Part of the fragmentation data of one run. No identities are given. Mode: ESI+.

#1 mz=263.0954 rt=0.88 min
        Mass       I(rel)
    263.0927          999
    134.9827          113
    261.1146          104
    246.0789           98
    160.1182           95
    147.0821           92
    158.1215           92
    215.0536           89
    173.0965           80
    221.9523           80
    222.0084           80
    222.0698           80
    232.0779           80
    225.8809           67
    247.0789           61
    200.1721           55
    183.0421           52

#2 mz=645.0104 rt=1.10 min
        Mass       I(rel)
    645.0138          999
    579.3184          321
    194.9768          303
    624.2739          285
    391.0527          277
    433.0189          277
    436.8566          268
    119.0877          259
    531.0551          259
    595.5930          250
    390.8333          241
    243.0526          232
    222.9188          223
     82.9430          214
    207.0399          214
    433.9068          214
    496.8767          214
    470.8943          205
    494.7946          205
    590.4175          205
    572.8718          196
    452.8999          152

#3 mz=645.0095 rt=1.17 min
        Mass       I(rel)
    645.0180          999
    325.1750          521
    580.7419          492
    369.8321          478
    406.8595          434
    467.2549          420
    479.2159          420
    534.8121          420
    509.1101          405
    469.1163          391
    576.5541          391
    542.7678          348
    423.1454          318
    472.9231          304
    409.8098          275
    348.0495          232
    423.1852          232

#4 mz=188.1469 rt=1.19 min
        Mass       I(rel)
    145.1338          999
    128.1061          502
     86.0980          328
    169.1490          125
    114.9709          117
    181.9539          109
     97.9534           86
    179.0410           86
     87.0968           83
    131.1151           83
    116.9545           75
    153.9533           60
    135.9385           55
    146.1354           47

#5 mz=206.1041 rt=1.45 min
        Mass       I(rel)
    188.0704          999
    146.0601          400
    189.0735          189
    144.0827          104
    142.0680           92
    118.0628           73
    170.0562           62
    160.0761           57
    132.0780           56
    159.0895           45
    187.9118           44
    115.0570           40
    142.8412           40
    188.0212           32
    184.9915           30
    143.0705           29
    162.0589           25
    145.0878           22
    201.0431           22

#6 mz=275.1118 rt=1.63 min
        Mass       I(rel)
    275.1077          999
    242.9256           93
    199.0889           83
    219.0164           68
    194.9509           65
    168.9248           60
    215.9210           60
    147.1151           50
    231.0935           43

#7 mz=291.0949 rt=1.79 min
        Mass       I(rel)
    289.0893          999
    221.0728          231
    207.0538          200
    231.0876          172
    149.0183          141
    151.0365          131
    203.0579          121
    258.8567          121
    219.0033          117
    265.1037          117
    195.0559           96
    231.9108           93
    264.0199           79
    137.0942           76
    252.9002           76
    220.9055           65
    239.0736           65
    230.9951           55
    274.0208           55

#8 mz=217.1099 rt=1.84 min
        Mass       I(rel)
    194.9359          999
    198.1869          999
    157.0823          940
     83.0211          911
    172.1298          852
    173.0809          764
    174.0071          588
    174.0660          588
    110.0663          529

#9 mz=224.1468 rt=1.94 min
        Mass       I(rel)
    224.1431          999
    138.9952          385
    201.1206          333
    177.0540          307
    189.0020          307
    205.1899          289
    135.0605          272
     89.0620          263
    207.0516          254
    182.9014          210
    218.9767          201
     87.0446          193
    206.1947          184

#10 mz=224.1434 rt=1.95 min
        Mass       I(rel)
    117.0543          999
    211.9482          513
    131.0800          432
     97.0488          391
    163.0005          364
    119.0451          324
    163.0934          324
    173.0637          324
    207.1213          297
    172.9486          283
    178.9638          256

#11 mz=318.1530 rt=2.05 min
        Mass       I(rel)
    318.1526          999
     87.0450          771
    170.9641          455
    271.0974          405
    281.1599          392
    274.1084          367
    303.0926          367
    256.1039          354
    189.9706          341
    196.8654          341
    224.1230          316
    256.9174          316
    165.1111          303
    159.0619          278
    194.0816          278
    234.9805          278
    249.8716          253

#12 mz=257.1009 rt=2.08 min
        Mass       I(rel)
    257.1013          999
    250.9421           93
    191.0611           87
    133.0889           74
    160.0963           70
    211.1031           67
    198.1478           56
    176.9371           54
    186.0784           52
    246.9110           37
    149.0547           35

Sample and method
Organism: Homo sapiens
Mass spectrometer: maXis impact HD
Extract: 90% ethanol-water
Method: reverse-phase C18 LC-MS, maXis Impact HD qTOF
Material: stool (fecal swab)
Study: American Gut Phase 1 - Metabolomics
Keywords: human, stool, fecal, metabolome
